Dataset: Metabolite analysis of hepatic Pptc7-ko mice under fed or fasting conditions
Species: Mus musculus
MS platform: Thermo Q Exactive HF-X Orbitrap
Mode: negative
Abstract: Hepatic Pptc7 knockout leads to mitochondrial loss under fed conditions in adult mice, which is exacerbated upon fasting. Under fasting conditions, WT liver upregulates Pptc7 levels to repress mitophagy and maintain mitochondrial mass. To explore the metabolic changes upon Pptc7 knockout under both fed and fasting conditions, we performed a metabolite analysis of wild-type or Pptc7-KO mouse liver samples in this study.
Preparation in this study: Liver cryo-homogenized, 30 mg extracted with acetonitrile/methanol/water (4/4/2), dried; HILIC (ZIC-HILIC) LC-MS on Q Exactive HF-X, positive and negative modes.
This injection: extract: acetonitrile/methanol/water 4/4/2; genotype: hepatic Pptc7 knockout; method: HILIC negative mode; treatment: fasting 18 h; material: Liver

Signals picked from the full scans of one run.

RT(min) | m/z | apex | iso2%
0.96 | 194.9394 | 8.8e5 | -
0.96 | 254.9611 | 6.2e6 | -
0.96 | 340.1402 | 6.0e6 | -
0.96 | 336.9098 | 2.0e6 | -
0.96 | 339.0906 | 2.0e6 | -
0.96 | 396.9310 | 1.6e6 | -
0.96 | 336.9640 | 1.4e6 | -
0.96 | 417.0681 | 1.4e6 | -
0.96 | 276.9431 | 1.3e6 | -
0.96 | 387.1663 | 7.9e5 | -
0.96 | 399.0569 | 7.1e5 | -
0.96 | 418.9132 | 6.9e5 | -
0.96 | 581.4061 | 6.6e5 | -
0.96 | 279.1240 | 6.4e5 | -
0.97 | 96.9592 | 1.8e6 | -
0.97 | 296.8023 | 1.3e6 | -
0.97 | 253.1446 | 1.1e6 | -
0.97 | 361.2011 | 9.8e5 | -
0.97 | 297.4718 | 8.9e5 | -
0.97 | 255.9604 | 6.4e5 | -
0.98 | 213.0436 | 7.3e5 | -
0.99 | 257.1758 | 1.9e6 | -
0.99 | 324.1793 | 1.7e6 | -
0.99 | 233.9780 | 6.8e5 | -
1.01 | 283.1188 | 4.7e6 | -
1.01 | 455.1384 | 1.8e6 | -
1.01 | 217.0173 | 1.1e6 | -
1.02 | 255.1602 | 2.1e6 | -
1.02 | 264.1582 | 2.0e6 | -
1.02 | 343.1400 | 1.4e6 | -
1.02 | 187.1335 | 1.1e6 | -
1.02 | 222.0803 | 1.0e6 | -
1.03 | 177.0399 | 5.6e6 | -
1.03 | 228.1604 | 4.4e6 | -
1.03 | 205.0350 | 3.1e6 | -
1.03 | 157.0863 | 1.0e6 | -
1.03 | 416.1418 | 7.3e5 | -
1.03 | 346.1806 | 7.3e5 | -
1.03 | 143.0706 | 7.0e5 | -
1.03 | 137.0349 | 2.0e6 | -
1.03 | 268.0312 | 1.4e6 | -
1.03 | 114.0188 | 1.0e6 | -
1.03 | 225.1495 | 7.9e5 | -
1.03 | 155.8735 | 7.6e5 | -
1.03 | 529.2849 | 6.8e5 | -
1.03 | 241.9314 | 6.7e5 | -
1.04 | 243.1026 | 1.1e6 | -
1.04 | 232.9616 | 9.7e5 | -
1.04 | 209.0664 | 7.2e5 | -
1.05 | 135.0444 | 4.3e6 | -
1.05 | 149.0601 | 2.7e6 | -
1.05 | 244.0286 | 6.7e5 | -
1.06 | 510.2534 | 2.1e6 | -
1.07 | 244.8972 | 3.3e6 | -
1.07 | 243.0445 | 2.7e6 | -
1.07 | 356.1036 | 1.6e6 | -
1.07 | 494.2589 | 9.1e5 | -
1.07 | 376.1250 | 9.1e5 | -
1.07 | 251.0157 | 9.0e5 | -
1.07 | 233.0124 | 7.8e5 | -
1.08 | 296.0823 | 7.1e5 | -
1.09 | 189.0335 | 9.5e5 | -
1.09 | 359.0782 | 6.8e5 | -
1.10 | 134.8644 | 6.4e5 | -
1.11 | 773.5344 | 1.5e6 | -
1.12 | 747.5195 | 5.1e6 | 13
1.12 | 745.5039 | 1.7e6 | -
1.12 | 80.9642 | 1.5e6 | -
1.12 | 313.1294 | 8.5e5 | -
1.13 | 304.0788 | 2.1e6 | -
1.14 | 164.0380 | 3.9e6 | -
1.14 | 208.9342 | 1.6e6 | -
1.14 | 171.0115 | 1.3e6 | -
1.14 | 359.1866 | 1.2e6 | -
1.14 | 372.8652 | 1.0e6 | -
1.14 | 186.1131 | 1.0e6 | -
1.14 | 746.5093 | 8.8e5 | -
1.14 | 534.8208 | 8.4e5 | -
1.14 | 166.0503 | 7.8e5 | -
1.15 | 196.0281 | 5.9e6 | -
1.15 | 370.8688 | 5.0e6 | -
1.15 | 241.0829 | 4.5e6 | -
1.15 | 332.8841 | 1.8e6 | -
1.15 | 414.8873 | 1.8e6 | -
1.15 | 301.1042 | 1.3e6 | -
1.15 | 430.8357 | 1.0e6 | 24
1.15 | 516.8104 | 1.0e6 | -
1.15 | 396.8765 | 7.8e5 | -
1.15 | 210.9313 | 6.5e5 | -
1.16 | 572.8059 | 1.1e6 | -
1.16 | 345.2072 | 1.0e6 | -
1.17 | 308.1002 | 2.5e6 | -
1.17 | 474.8540 | 1.8e6 | 21
1.17 | 193.0226 | 1.1e6 | -
1.17 | 456.8436 | 1.1e6 | -
1.17 | 102.0187 | 1.0e6 | -
1.17 | 811.5336 | 9.8e5 | -
1.17 | 352.8580 | 9.2e5 | -
1.17 | 284.0558 | 6.6e5 | -
1.18 | 248.0789 | 3.3e6 | -
1.18 | 305.0232 | 1.3e6 | -
1.18 | 311.0747 | 9.1e5 | -
1.19 | 129.0185 | 3.8e6 | -
1.19 | 132.8671 | 9.2e5 | -
1.20 | 167.9311 | 2.1e6 | -
1.20 | 169.9282 | 7.8e5 | -
1.21 | 125.8992 | 1.4e6 | -
1.21 | 91.0292 | 1.1e6 | -
1.21 | 149.9440 | 7.2e5 | -
1.22 | 123.9012 | 3.5e6 | -
1.22 | 147.9458 | 1.6e6 | -
1.22 | 115.0028 | 2.6e6 | -
1.25 | 85.0285 | 7.5e5 | -
1.25 | 119.9461 | 6.8e5 | -
1.26 | 215.8374 | 6.4e5 | -
1.27 | 91.0292 | 1.0e6 | -
1.27 | 211.0214 | 7.0e5 | -
1.30 | 206.0125 | 8.8e5 | -
1.31 | 95.9336 | 1.3e6 | -
1.31 | 111.9565 | 8.1e5 | -
1.31 | 208.8561 | 7.8e5 | -
1.31 | 209.0452 | 7.0e5 | -
1.32 | 371.8684 | 1.5e6 | -
1.32 | 195.9351 | 1.5e6 | -
1.33 | 594.7879 | 8.5e5 | -
1.38 | 235.9534 | 4.5e6 | -
1.38 | 313.9311 | 1.4e6 | -
1.38 | 594.2729 | 8.0e5 | -
1.41 | 136.9905 | 2.2e6 | -
1.41 | 232.9615 | 1.2e6 | -
1.42 | 140.9678 | 4.0e6 | -
1.44 | 123.9012 | 3.0e6 | -
1.46 | 175.0176 | 1.2e6 | -
1.47 | 155.1246 | 6.5e5 | -
1.48 | 146.8494 | 9.4e5 | -
1.48 | 154.8756 | 8.3e5 | -
1.48 | 232.6937 | 6.8e5 | -
1.48 | 140.9074 | 6.8e5 | -
1.49 | 123.9012 | 3.2e6 | -
1.49 | 115.0392 | 3.1e6 | -
1.51 | 227.0671 | 4.4e6 | -
1.52 | 150.0223 | 3.3e6 | -
1.52 | 580.2932 | 2.7e6 | -
1.52 | 194.0488 | 1.9e6 | -
1.52 | 447.1346 | 1.7e6 | -
1.52 | 177.0333 | 1.2e6 | -
1.52 | 531.3006 | 8.5e5 | -
1.54 | 287.0886 | 1.3e6 | -
1.54 | 257.0601 | 7.4e5 | -
1.55 | 181.9945 | 9.6e5 | -
1.55 | 497.5674 | 9.3e5 | -
1.55 | 147.0793 | 7.2e5 | -
1.55 | 499.0026 | 7.0e5 | -
1.55 | 279.9955 | 1.5e6 | -
1.60 | 231.9434 | 3.0e6 | -
1.60 | 583.2676 | 3.0e6 | -
1.60 | 198.9038 | 1.5e6 | -
1.60 | 599.2635 | 1.3e6 | -
1.60 | 245.8947 | 1.2e6 | -
1.60 | 486.8769 | 9.9e5 | -
1.60 | 317.9022 | 9.3e5 | -
1.60 | 502.8507 | 7.1e5 | -
1.61 | 243.8993 | 2.6e6 | -
1.61 | 162.9392 | 2.6e6 | -
1.61 | 316.9213 | 2.2e6 | -
1.61 | 401.8989 | 2.0e6 | -
1.61 | 124.9832 | 1.1e6 | -
1.61 | 417.8736 | 9.2e5 | -
1.61 | 248.8937 | 8.3e5 | -
1.61 | 668.2455 | 7.2e5 | -
1.62 | 161.9129 | 3.3e6 | -
1.62 | 212.9085 | 2.0e6 | -
1.62 | 209.9487 | 1.2e6 | -
1.62 | 150.9202 | 1.2e6 | -
1.62 | 134.8938 | 8.4e5 | -
1.62 | 176.9235 | 8.3e5 | -
1.62 | 147.9622 | 6.7e5 | -
1.63 | 290.0632 | 4.7e6 | -
1.63 | 214.9068 | 8.5e5 | -
1.65 | 279.1020 | 9.6e5 | -
1.69 | 123.9012 | 2.7e6 | -
1.69 | 227.9970 | 9.7e5 | -
1.70 | 151.0063 | 1.1e6 | -
1.71 | 91.0292 | 1.1e6 | -
1.71 | 377.0914 | 3.8e6 | -
1.71 | 449.1502 | 1.6e6 | -
1.71 | 225.9670 | 9.9e5 | -
1.71 | 216.9666 | 6.8e5 | -
1.71 | 156.9436 | 6.5e5 | -
1.72 | 115.0028 | 6.6e5 | -
1.73 | 407.2806 | 6.5e5 | -
1.74 | 208.0468 | 1.4e6 | -
1.74 | 494.2589 | 7.9e5 | -
1.75 | 503.2661 | 9.8e5 | -
1.76 | 116.9336 | 3.7e6 | -
1.79 | 130.9304 | 1.0e6 | -
1.80 | 91.0291 | 9.4e5 | -
1.82 | 157.9621 | 1.8e6 | -
1.82 | 118.0582 | 1.8e6 | -
1.82 | 80.9642 | 1.7e6 | -
